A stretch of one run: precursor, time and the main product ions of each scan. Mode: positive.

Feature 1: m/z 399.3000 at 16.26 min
144.0755/46
153.0483/50
186.1020/47
199.0853/44
239.7761/43
301.1422/100
302.1971/47
303.8983/42
308.8628/47
324.2915/50
373.1873/52
379.3181/72
381.3171/45
396.3246/46

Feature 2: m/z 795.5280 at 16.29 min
226.9514/100
356.2880/43
383.2316/43
392.3166/44
437.1718/44
463.7957/39
537.9890/39
551.5024/40
592.7818/39
664.3558/41
690.4949/56
744.8564/51
752.8631/45
779.9999/40

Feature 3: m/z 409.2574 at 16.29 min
149.0268/85
231.0757/100
248.1132/85
309.2021/65
311.2441/72
344.1309/65
347.8182/80
349.1855/78
351.6857/78
398.7769/98

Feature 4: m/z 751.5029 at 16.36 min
146.9783/46
158.9608/100
222.1265/54
302.9550/67
321.8299/70
378.8101/61
444.8624/55
571.8462/54
581.5107/49
687.9500/55
739.3690/62
742.7772/48
745.0735/49
747.5577/57

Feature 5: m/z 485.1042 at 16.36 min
275.1274/74
300.0726/75
302.2279/72
333.2011/83
335.1404/100
352.1784/74
370.8298/91
438.4251/74
443.2896/91
470.3209/96
482.2486/91
482.3011/87
482.7960/85
483.4820/89

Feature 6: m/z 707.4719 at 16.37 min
49.0684/72
269.1418/69
318.1378/87
340.3529/70
362.9345/96
387.2317/72
430.9184/70
443.9394/70
559.6558/87
565.5145/78
573.3369/100
586.4022/72
612.8264/74
630.5878/94

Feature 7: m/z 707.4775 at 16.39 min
125.0798/92
347.0616/70
424.8011/70
425.1006/74
456.3166/74
497.2957/78
504.3377/82
529.0613/88
660.4426/70
661.8295/78
700.3267/68
703.6538/86
704.5464/100
705.1329/72

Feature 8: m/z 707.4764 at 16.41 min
133.0588/82
177.1118/81
414.2548/98
496.3552/89
499.6509/84
507.8886/98
625.8443/84
626.8256/81
686.7975/81
686.9175/81
703.5197/84
705.1040/81
705.4423/81
705.5524/100

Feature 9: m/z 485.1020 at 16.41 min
226.9554/60
246.2859/80
270.2273/67
284.1809/75
295.1492/73
299.9247/72
304.0546/70
310.1585/75
346.8948/70
373.2105/65
426.3655/62
464.7739/95
482.2906/100
483.2988/68

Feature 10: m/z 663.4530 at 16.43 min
158.9702/8
215.0906/7
226.9494/7
252.8859/7
313.1980/6
389.0752/7
394.7808/7
511.3123/12
523.5090/6
526.4413/7
528.2284/6
593.3639/7
656.9286/7
663.4597/100

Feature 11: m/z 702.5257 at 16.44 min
226.9490/100
305.2635/47
391.3319/33
430.9188/85
449.0793/34
456.9290/41
498.8770/44
563.4796/32
564.2946/42
635.3406/44
658.4236/35
669.3367/36
701.0111/33
702.5272/94

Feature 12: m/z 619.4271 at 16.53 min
173.0787/71
178.1173/73
298.9159/81
320.3256/86
354.8437/73
362.9467/81
409.2511/73
468.9546/78
572.2617/100
574.8786/75
584.3953/71
601.6598/75
608.0086/75
617.5156/78

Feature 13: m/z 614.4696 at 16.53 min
133.0876/55
158.9750/61
163.1427/49
177.1121/51
265.1378/48
311.2552/59
343.2017/54
363.9219/52
431.2458/59
447.0786/53
549.7753/56
587.5560/53
597.4307/91
611.3259/100

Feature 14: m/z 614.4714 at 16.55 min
133.0819/44
158.9624/67
168.0603/44
185.8878/44
271.2690/44
312.2514/42
360.2140/37
416.1085/36
538.8442/45
597.4489/100
597.5024/38
598.4612/100
611.2895/37
611.3798/37

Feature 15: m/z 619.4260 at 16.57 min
135.0916/53
169.1173/63
173.0798/58
183.7798/62
188.1006/64
311.8752/66
328.1528/56
524.9084/58
582.2176/74
601.4791/70
604.4359/81
617.4274/100
617.4636/52
617.5490/89

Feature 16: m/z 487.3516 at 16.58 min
139.0695/69
259.1631/71
273.1770/88
311.8014/74
318.9946/76
343.1758/73
357.2510/69
380.3465/86
425.2036/69
429.1115/100
452.7864/100
485.1232/76
485.3239/86

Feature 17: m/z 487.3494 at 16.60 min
189.0872/61
261.1599/52
264.0110/57
292.9581/53
322.1805/49
352.9040/52
465.0230/67
465.2119/57
485.1184/100
485.3972/59

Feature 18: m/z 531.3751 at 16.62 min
226.9523/83
253.0536/65
388.2549/100
427.3481/85
430.8981/68
437.9422/83
447.9706/77
458.2318/72
481.9693/70
496.2707/70
500.4696/78
512.3298/67
529.3775/90
529.4687/78

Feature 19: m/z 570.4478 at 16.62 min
90.9727/31
133.0863/39
161.1100/37
177.1103/35
238.2160/32
287.1343/31
337.1441/33
388.0079/41
430.9205/37
432.3040/34
536.4253/39
553.4374/65
554.4321/83
570.4512/100

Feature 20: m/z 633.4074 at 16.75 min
226.9473/100
231.9510/62
316.7514/74
362.9256/75
430.9113/50
483.0841/47
550.8763/55
552.3115/51
563.3397/57
567.3528/58
585.7761/62
587.4200/82
588.4286/49
596.9131/57

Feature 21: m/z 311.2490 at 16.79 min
84.1061/6
159.0025/5
201.1803/5
227.0844/6
235.1236/5
262.7867/6
274.7978/5
275.2764/5
282.1145/7
304.7766/7
309.1252/9
309.2058/5
311.2532/100

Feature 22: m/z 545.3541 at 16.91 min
133.0566/67
169.0293/70
195.1426/98
215.1375/70
230.9187/72
232.1302/91
301.1465/79
316.8050/70
337.1481/100
459.8954/90
499.2020/91
499.3799/79
511.3263/98
511.8219/77

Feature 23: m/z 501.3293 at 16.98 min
144.8436/21
166.0948/21
226.9492/100
226.9885/18
292.2159/18
300.9634/19
313.1665/24
319.2683/20
351.6974/22
467.2964/18
467.7784/23
494.6586/22
498.5924/20
499.3723/26

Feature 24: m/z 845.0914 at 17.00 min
161.0267/7
184.0686/8
205.0979/8
226.9508/9
278.1768/8
311.8610/8
512.1590/7
524.8307/7
705.4028/8
765.9895/7
781.5692/8
798.1266/7
807.9985/13
845.1031/100

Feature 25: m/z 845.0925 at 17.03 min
226.9471/13
244.1665/6
265.9702/8
301.8720/7
313.2579/6
336.8812/7
404.9217/7
465.2161/7
558.8517/7
734.9604/7
737.5365/7
807.9933/6
831.5953/6
845.1051/100

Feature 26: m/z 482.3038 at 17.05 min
77.0540/12
86.0466/11
225.1468/11
265.9648/11
351.7011/12
377.2474/15
398.7099/11
426.1767/13
441.3093/14
446.2791/13
461.4355/11
479.4362/35
480.4393/32
482.3089/100

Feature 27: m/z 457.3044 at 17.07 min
111.1152/61
124.0802/96
255.1287/82
288.1066/64
308.2162/66
370.0757/70
375.1958/75
388.8554/85
419.2526/87
441.3980/61
441.6866/75
455.2922/97
455.4030/64
455.4413/100

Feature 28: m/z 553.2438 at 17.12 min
133.0865/85
149.0253/69
203.9480/86
283.1821/89
335.0427/68
389.2522/68
419.1926/88
420.1703/100
420.9009/82
421.1909/74
455.3184/74
498.3619/65
537.5144/69
537.9806/74

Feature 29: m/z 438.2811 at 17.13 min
192.1899/11
215.1142/10
226.9526/8
301.1430/9
329.2065/13
339.3441/14
357.3526/15
359.3533/9
381.3486/8
395.3904/8
401.2496/9
407.1559/9
435.2311/10
438.2852/100

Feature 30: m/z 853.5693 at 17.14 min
200.9631/43
226.9466/42
360.8754/43
419.2569/37
444.9137/40
452.9431/43
553.2573/100
554.2765/46
569.2088/37
579.8475/38
679.4838/42
788.3288/37
807.9946/38
851.5564/42

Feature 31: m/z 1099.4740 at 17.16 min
173.0535/7
226.9499/13
253.1962/6
336.9177/7
337.2137/6
431.1215/6
455.1270/9
507.4133/6
569.2308/100
570.2296/25
571.2418/24
648.9282/6
713.8594/7
929.3062/7

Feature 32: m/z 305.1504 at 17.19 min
133.1000/85
163.1452/91
185.9284/73
189.0298/100
209.1742/75
219.9962/84
230.0786/78
231.0155/93
239.1111/96
261.1921/89
275.2533/73
301.0255/76
303.1529/85
303.1969/84

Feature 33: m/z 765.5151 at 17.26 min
158.9604/100
177.1198/71
226.9496/96
258.8939/62
311.0180/59
430.9214/76
441.2852/58
457.2569/57
496.9319/63
498.9039/58
558.8577/59
629.5795/68
631.3586/58
712.3129/59

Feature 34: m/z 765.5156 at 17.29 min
161.0117/84
164.0031/86
167.9726/84
253.8714/89
286.9829/84
301.1465/80
337.1372/77
362.9276/79
412.0421/84
554.2739/73
603.5206/73
603.5623/100
689.7640/82
716.0739/73

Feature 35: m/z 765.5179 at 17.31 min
44.9428/9
96.0868/10
120.9606/10
145.0976/9
158.9641/13
220.9714/10
226.0538/10
226.9512/17
314.0899/9
353.3116/10
604.5332/9
698.0897/10
763.5192/13
765.5285/100

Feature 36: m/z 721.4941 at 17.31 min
139.0764/64
153.1272/77
226.9476/100
252.8733/67
315.8915/64
336.9360/77
579.5022/67
582.9572/81
598.7921/75
653.7591/72
685.4359/89
687.4551/70
718.8939/81
719.4619/86

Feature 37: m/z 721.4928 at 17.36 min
117.0890/38
127.1116/35
158.9635/39
226.9502/100
240.1772/48
301.1395/61
303.1946/38
303.9090/40
379.9312/35
397.7288/35
441.2924/77
615.3824/36
658.0871/45
719.4434/41

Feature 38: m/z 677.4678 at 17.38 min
67.0154/60
197.9664/64
226.9465/100
230.9368/72
265.2608/56
298.0698/52
503.3282/63
537.9388/67
559.3365/59
648.4366/67
648.9232/52
654.9352/59
673.4680/60
675.1064/55

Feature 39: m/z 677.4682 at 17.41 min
241.1124/5
288.2043/4
333.1649/4
352.2420/6
429.2757/5
441.2721/4
490.8934/4
594.4985/4
603.5495/4
606.8743/4
620.8049/4
673.5292/4
674.4844/4
677.4770/100

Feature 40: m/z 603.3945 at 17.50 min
197.9748/100
207.0293/91
215.0849/87
250.1713/96
253.8681/79
310.2112/85
356.7281/85
365.6627/94
392.2461/81
395.1884/96
401.9454/85
455.3351/96
601.0541/100
601.3921/85

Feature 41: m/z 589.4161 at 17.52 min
130.0977/71
158.9548/63
173.0800/100
175.0860/60
311.2540/68
326.9027/60
346.8467/64
362.9350/77
380.9288/68
465.9118/61
555.3393/68
564.2901/61
586.7260/68
587.4034/79

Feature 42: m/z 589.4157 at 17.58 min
158.9649/60
173.0117/52
173.0779/100
302.1967/58
313.9596/60
322.9205/48
339.2858/49
341.3015/52
443.1228/56
529.1808/54
534.5007/56
536.4259/54
575.4889/86
587.4493/62

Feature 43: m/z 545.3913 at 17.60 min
175.0386/89
200.0921/81
338.1208/86
374.6732/82
376.8917/93
377.3285/84
421.0028/86
457.9935/89
474.3228/88
489.4222/88
511.8167/100
542.9639/86
543.4509/98
543.7944/89

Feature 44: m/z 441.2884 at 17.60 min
184.8850/83
240.2573/79
298.1901/68
306.1581/72
317.8685/70
329.1810/100
357.1380/83
376.3171/83
383.2943/75
384.2574/83
386.2968/74
401.2574/75
421.3337/75
439.4315/79

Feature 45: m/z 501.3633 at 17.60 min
150.1200/50
184.8982/39
226.9492/69
272.7000/43
332.9982/41
362.9275/45
385.4757/40
388.8359/39
402.3146/40
437.7592/37
442.2976/100
489.2593/39
499.3696/70
499.7178/40

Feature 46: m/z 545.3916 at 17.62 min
129.0532/5
173.0797/4
246.1578/4
293.1385/4
311.2707/4
319.9691/5
475.9366/4
489.5674/4
530.4662/4
536.1628/5
543.3736/4
543.4691/4
543.5297/4
545.3969/100

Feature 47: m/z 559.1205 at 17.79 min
238.9264/8
275.1675/8
328.0590/8
463.9464/8
502.0254/9
514.2874/8
537.9528/10
543.5532/9
544.2959/9
556.2999/10
556.3642/18
556.5736/8
556.8494/8
559.1288/100

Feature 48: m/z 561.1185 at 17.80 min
226.9645/5
357.2359/4
358.7837/4
380.3426/4
385.2726/4
450.7261/4
475.7068/5
500.3856/4
503.1855/4
517.7689/4
521.3802/7
559.0261/5
559.1305/100
559.3849/34

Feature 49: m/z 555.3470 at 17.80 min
135.0014/70
155.0742/68
265.9583/62
281.0625/68
300.1628/68
371.0970/100
386.4495/72
411.7229/69
425.4785/77
455.3226/89
489.3783/62
509.3343/65
552.8549/79
553.4025/79

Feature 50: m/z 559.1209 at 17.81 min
162.9977/45
284.9700/42
320.8065/47
355.9053/41
360.7429/38
369.8384/41
453.1844/38
467.3436/48
498.4194/43
544.8717/45
555.8503/100
556.3663/52
556.7036/38
557.6010/44

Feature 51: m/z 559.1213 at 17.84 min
142.9359/79
150.0932/92
216.9102/90
335.1956/100
419.7256/90
443.3364/88
457.2783/85
461.7454/88
495.5930/85
530.6331/87
541.4067/87
555.8446/96
556.4255/85
557.4875/85

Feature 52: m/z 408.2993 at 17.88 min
87.0001/10
122.0614/13
178.1130/10
206.1451/19
221.1749/43
222.1778/12
236.1638/20
249.1742/12
250.1771/100
251.1812/15
266.1725/37
362.3075/20
363.3105/12
406.2885/16

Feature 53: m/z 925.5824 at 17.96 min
155.9603/4
337.1564/4
437.1765/4
442.0383/4
470.3131/4
497.8687/4
677.9814/6
678.9960/4
789.9875/9
922.0082/100
922.5831/7
923.0139/63
924.0139/11
925.5955/13

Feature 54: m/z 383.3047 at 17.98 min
119.0874/54
129.9864/61
187.1476/100
217.1123/71
221.1573/56
229.0500/57
281.2490/58
303.1804/51
325.1486/79
349.8629/64
367.3360/57
367.3733/69
380.3498/53
381.2998/75

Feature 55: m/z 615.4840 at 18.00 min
178.0693/57
193.0820/75
316.9039/78
362.9235/56
385.1707/57
390.0612/51
392.8137/68
396.0353/52
612.5306/55
612.9207/64
613.3885/100
613.4335/62
613.8720/52
613.9065/51

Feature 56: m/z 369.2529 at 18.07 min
175.0045/45
184.8851/34
203.1728/34
204.0931/36
243.0607/33
252.8753/31
257.9790/43
301.2147/100
302.1975/32
310.7550/34
326.8022/31
333.2709/34
337.6564/31
367.2061/40

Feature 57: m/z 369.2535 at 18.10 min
225.9015/4
300.9705/5
301.2087/16
302.2136/4
304.2459/4
310.2010/4
332.1166/5
333.2928/5
344.9962/5
354.2704/4
356.0972/4
367.1757/4
367.2062/4
369.2583/100

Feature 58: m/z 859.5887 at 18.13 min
250.1776/4
295.6862/3
301.2088/13
315.1478/5
408.2932/4
409.3053/4
441.2961/100
442.2985/41
443.2996/7
469.3204/3
473.1009/3
475.3721/3
857.6655/3
857.7504/4

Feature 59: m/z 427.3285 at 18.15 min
190.0326/48
208.8087/42
237.1391/61
250.1115/59
254.1251/42
295.1526/43
321.1880/43
371.2521/46
372.3344/40
383.9999/41
384.9756/49
385.1801/51
409.2226/48
425.2740/100

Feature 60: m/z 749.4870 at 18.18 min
105.1100/10
113.8383/9
129.0872/10
162.0995/10
219.0938/9
281.2027/12
432.9131/10
441.2813/12
615.4861/19
616.5004/11
709.3811/20
710.3950/21
711.3705/13
749.4974/100

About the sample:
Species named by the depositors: Microbial and fungal isolates from lichen
Acquired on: maXis
Study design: Microbial isolates (bacteria, fungi, cyanobacteria) were cultured from a Peltigera hymenina lichen on different agar media and extracted for LC-MS/MS. The data were co-networked with lichen scrape spectra to assign molecules to producer microbes.
Sample: material: agar culture extract
Dataset: Lichen isolates
Repository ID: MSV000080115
